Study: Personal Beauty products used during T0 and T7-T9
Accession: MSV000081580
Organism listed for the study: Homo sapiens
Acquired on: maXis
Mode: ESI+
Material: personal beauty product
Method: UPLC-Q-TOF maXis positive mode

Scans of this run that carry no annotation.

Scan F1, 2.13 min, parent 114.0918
m/e       Height
114.0911  999
92.0399   347

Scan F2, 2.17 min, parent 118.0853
m/e       Height
118.0854  999
118.1062  213
118.4955  124
118.4089  90

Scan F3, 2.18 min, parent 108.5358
m/e       Height
98.5121   999
87.0030   290
96.0105   248
98.0138   198
99.3370   46

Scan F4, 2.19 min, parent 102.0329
m/e       Height
88.0234   999
90.5250   761
79.0176   748
89.0191   450
99.5323   324

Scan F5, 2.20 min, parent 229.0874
m/e       Height
229.0906  999
167.8215  581
133.0253  545
95.0818   509
207.0104  490
109.1004  390
147.0637  372
141.1243  363
99.9859   354

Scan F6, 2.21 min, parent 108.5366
m/e       Height
98.0159   999
95.9952   760
87.0025   715
90.9465   522
89.9595   352
98.0868   159

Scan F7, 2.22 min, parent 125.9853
m/e       Height
107.9614  999
97.0264   884

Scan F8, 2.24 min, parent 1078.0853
m/e       Height
157.0830  999
158.0905  177
603.2294  168
154.0942  163
624.1047  148
159.0593  128
527.1791  120
176.9700  114
1027.4620 114
1050.4728 106
675.9509  103
957.2322  103
988.2393  97
839.9431  91
731.3164  88
943.9866  88
1000.1492 88
595.9228  80

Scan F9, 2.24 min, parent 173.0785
m/e       Height
173.0778  999
150.0151  398
132.9338  341
131.0859  259

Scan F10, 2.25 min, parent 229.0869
m/e       Height
151.0397  999
207.0280  647
128.9551  591
144.0014  591
136.0508  281
179.8458  84

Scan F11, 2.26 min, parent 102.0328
m/e       Height
88.0232   999
97.0294   317
79.0158   158
85.0358   158
85.0981   94
99.9742   69
85.0834   59

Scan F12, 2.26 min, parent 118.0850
m/e       Height
118.0870  999
82.0126   204
86.5993   101
79.9961   88
107.5116  52

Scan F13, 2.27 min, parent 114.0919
m/e       Height
114.0905  999
94.0438   377

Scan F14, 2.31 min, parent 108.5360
m/e       Height
98.5103   999
77.9973   749
97.5162   612
98.0119   569
86.9993   560
101.6147  233

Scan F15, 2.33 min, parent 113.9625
m/e       Height
83.3248   999
96.0809   910

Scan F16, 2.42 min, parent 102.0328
m/e       Height
88.0225   999
96.9912   847
79.0149   607
97.0289   559
92.9826   527
98.0671   496
91.0451   392
91.0925   248

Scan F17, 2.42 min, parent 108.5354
m/e       Height
98.5105   999
87.0031   660
88.0054   316
99.9463   234
105.2010  147
97.7071   78

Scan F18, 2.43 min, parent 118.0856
m/e       Height
118.0873  999
117.5431  283
117.8904  150

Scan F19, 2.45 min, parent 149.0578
m/e       Height
149.0611  999
90.9787   666
131.9987  552
125.9609  500
130.9606  158
105.1133  149
88.9554   123

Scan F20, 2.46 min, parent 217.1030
m/e       Height
217.1014  999
174.0412  474
129.0656  446
149.1421  446
194.9466  388
113.9691  374
197.1205  288
197.9531  273

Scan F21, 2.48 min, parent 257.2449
m/e       Height
257.2470  999
149.0134  410
233.0376  390
238.2253  377
239.1744  351
200.2054  337
235.0474  318
127.1440  304
239.0945  291
241.2202  284
151.0759  278
165.0287  271
191.0881  271
221.1539  238

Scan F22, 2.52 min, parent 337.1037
m/e       Height
337.1034  999
239.1315  353
335.2603  353
192.9422  329
319.2861  299
210.9507  281
258.0667  275
187.0046  269
215.0766  269
223.0116  269
229.0490  269
275.1518  269
295.1588  263
304.8773  257
284.8988  245
316.1429  227
255.1052  203
257.1542  197

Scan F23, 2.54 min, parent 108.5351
m/e       Height
98.5098   999
97.5123   561
99.0163   561
87.0067   403
88.5078   386
99.0736   315
100.7927  184

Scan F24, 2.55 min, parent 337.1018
m/e       Height
337.1059  999
141.0393  620
291.1283  603
319.1864  525
272.1032  508
321.3210  491
313.1770  431
319.2878  431
293.1518  422
121.0476  388
259.1536  388
191.0579  336
236.9322  336
275.1220  293
199.1744  267
332.1587  181
305.0021  155
305.7943  112

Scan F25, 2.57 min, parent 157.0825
m/e       Height
157.0819  999
142.8821  154

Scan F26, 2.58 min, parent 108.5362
m/e       Height
87.0030   999
86.0064   598
98.1300   580
95.0082   555
99.0123   333

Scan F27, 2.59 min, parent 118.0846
m/e       Height
118.0878  999
116.9705  412
118.0048  351
117.9767  302

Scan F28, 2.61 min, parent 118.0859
m/e       Height
118.0859  999
117.2782  259
118.5042  217
118.1323  122

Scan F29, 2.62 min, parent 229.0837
m/e       Height
105.0366  999
151.0367  896
109.1026  881
204.9706  881
201.1321  705
108.0358  690
211.2049  529
205.0133  514
142.9868  367
143.0058  367
128.9821  353
214.0661  132

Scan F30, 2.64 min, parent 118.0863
m/e       Height
118.0836  999
113.9606  185

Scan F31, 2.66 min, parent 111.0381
m/e       Height
90.5317   999
99.0103   836
98.5125   813
100.5055  627

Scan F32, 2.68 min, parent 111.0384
m/e       Height
99.9979   999
99.0156   830
97.0244   818
87.0012   791
88.0203   688
99.9005   337
99.9761   324

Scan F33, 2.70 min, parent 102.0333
m/e       Height
79.0165   999
97.0278   953
88.0230   470
82.0216   457
100.0338  344
80.0192   311
89.1037   238
79.0406   93

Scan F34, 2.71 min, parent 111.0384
m/e       Height
97.0206   999
88.0342   804
87.0028   792
79.0140   678
99.0103   586
97.1244   344
90.0010   230

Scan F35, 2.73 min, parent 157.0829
m/e       Height
157.0827  999
139.0891  686
139.9673  261
116.8911  142

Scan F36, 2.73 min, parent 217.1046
m/e       Height
217.1032  999
207.0995  269
126.0481  265
113.0943  256
212.9566  205
194.9385  196
181.1572  192
127.9884  162
186.0951  162
143.9919  158
191.0252  158
191.1626  141

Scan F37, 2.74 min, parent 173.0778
m/e       Height
173.0802  999
150.0151  428
167.0219  333
149.8520  48

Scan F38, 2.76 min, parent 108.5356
m/e       Height
90.0652   999
99.9483   986
96.0109   584
82.9949   519
99.9086   467
96.0303   246

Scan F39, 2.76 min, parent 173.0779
m/e       Height
173.0787  999
95.0859   823
140.0426  684
109.0985  647
155.1027  435
132.0071  416
151.9326  416
154.0942  305

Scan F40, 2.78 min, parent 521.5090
m/e       Height
503.3063  999
285.1707  550
498.5034  541
507.9937  513
476.2447  467
375.0169  422
507.1114  422
443.1357  403
275.1519  376
497.3013  312
271.9100  293
478.9209  293
417.0735  266
481.2688  220
450.0213  165
217.7966  137

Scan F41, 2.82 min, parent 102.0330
m/e       Height
88.0227   999
79.0158   279
97.0264   251
91.0300   247
100.0318  243
98.0277   219
97.0421   183
102.0300  36

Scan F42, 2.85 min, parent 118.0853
m/e       Height
118.0843  999
98.0179   284
98.9511   204

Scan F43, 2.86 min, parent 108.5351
m/e       Height
97.5107   999
98.5112   757
85.0082   699
90.9522   257
80.9001   43

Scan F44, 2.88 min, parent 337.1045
m/e       Height
337.1021  999
291.1321  494
269.0283  489
217.0373  434
313.0575  364
303.0507  353
314.1524  353
224.0281  331
264.0055  320
283.0093  320
297.1189  320
168.9981  315
277.9884  310
287.0469  293
264.9948  271
335.2016  239
290.8893  228
296.1617  217

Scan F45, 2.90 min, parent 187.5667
m/e       Height
176.0583  999
181.9553  396
178.8472  362
139.0795  304
116.0285  299
128.8895  294
146.0026  280
121.0698  246
167.1373  232
164.9879  212
129.0656  208
165.1054  198
168.9309  188
167.0474  140
167.0679  135
158.0529  68
176.9672  63

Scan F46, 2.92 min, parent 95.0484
m/e       Height
95.0489   999
84.8470   118
83.0365   71

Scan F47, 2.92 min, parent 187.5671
m/e       Height
176.0601  999
121.0660  782
129.0227  572
122.0734  543
169.0860  528
135.0693  492
94.0418   478
170.9394  456
125.0379  420
157.0547  405
175.0419  405
132.9887  398
136.0322  398
174.9052  398
95.0472   384
167.0474  376
109.1005  369
152.0256  369

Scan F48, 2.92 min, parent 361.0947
m/e       Height
241.0374  999
163.0821  297
214.0457  282
223.0251  268
188.0990  258
359.2176  244
242.0410  222
259.0488  215
109.0984  212
164.0771  208
213.0395  205
232.0804  194
165.0824  173
233.1227  173
260.0474  169
341.1684  169
195.0604  166
257.1478  155

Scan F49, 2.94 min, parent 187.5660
m/e       Height
176.0574  999
175.0437  749
167.0550  700
91.0526   520
111.0800  416
125.0366  409
141.0984  409
136.0506  381
178.0266  381
146.9891  347
163.1138  347
141.0653  312
93.0343   278
147.9789  118

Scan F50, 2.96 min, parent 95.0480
m/e       Height
95.0477   999
82.5373   319

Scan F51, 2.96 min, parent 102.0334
m/e       Height
79.0202   999
88.0203   953
97.0251   837
84.9561   801

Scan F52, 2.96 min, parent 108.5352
m/e       Height
98.5098   999
96.0069   313
89.5150   222

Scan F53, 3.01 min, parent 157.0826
m/e       Height
157.0843  999
143.0130  383
135.0347  335
124.9990  211
149.9956  205

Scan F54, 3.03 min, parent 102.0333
m/e       Height
97.0273   999
88.0228   808
87.9850   209
79.0176   206
100.0318  154

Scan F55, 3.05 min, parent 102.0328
m/e       Height
88.0235   999
84.9624   592
79.0158   461
97.0234   461
100.0298  461
97.1322   131

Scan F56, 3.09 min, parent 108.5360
m/e       Height
98.5111   999
87.0049   407
89.5094   376
96.0127   340
89.9293   180
98.8107   93
100.8187  31

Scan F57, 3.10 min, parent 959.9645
m/e       Height
959.9600  999
769.2561  301
384.2041  271
856.5591  233
695.7597  215
802.9089  215
493.7695  211
484.8995  207
575.3129  207
265.1016  198
573.7308  194
677.9776  190
794.9802  190
714.7230  185
957.9828  185
582.1470  172
898.0277  172
273.9132  168

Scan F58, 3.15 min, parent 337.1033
m/e       Height
337.1008  999
98.9868   450
335.3044  358
319.2829  352
278.0120  341
309.1308  323
281.0299  300
303.2345  294
223.9808  289
257.2469  243
307.1207  243
279.1534  237
289.0515  237

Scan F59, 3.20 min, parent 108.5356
m/e       Height
98.5127   999
102.2490  264
96.0060   230
86.9994   216
88.9761   206
97.5166   196
98.5994   175
98.5639   93

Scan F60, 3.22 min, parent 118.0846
m/e       Height
118.0850  999
87.2685   84
86.2722   30
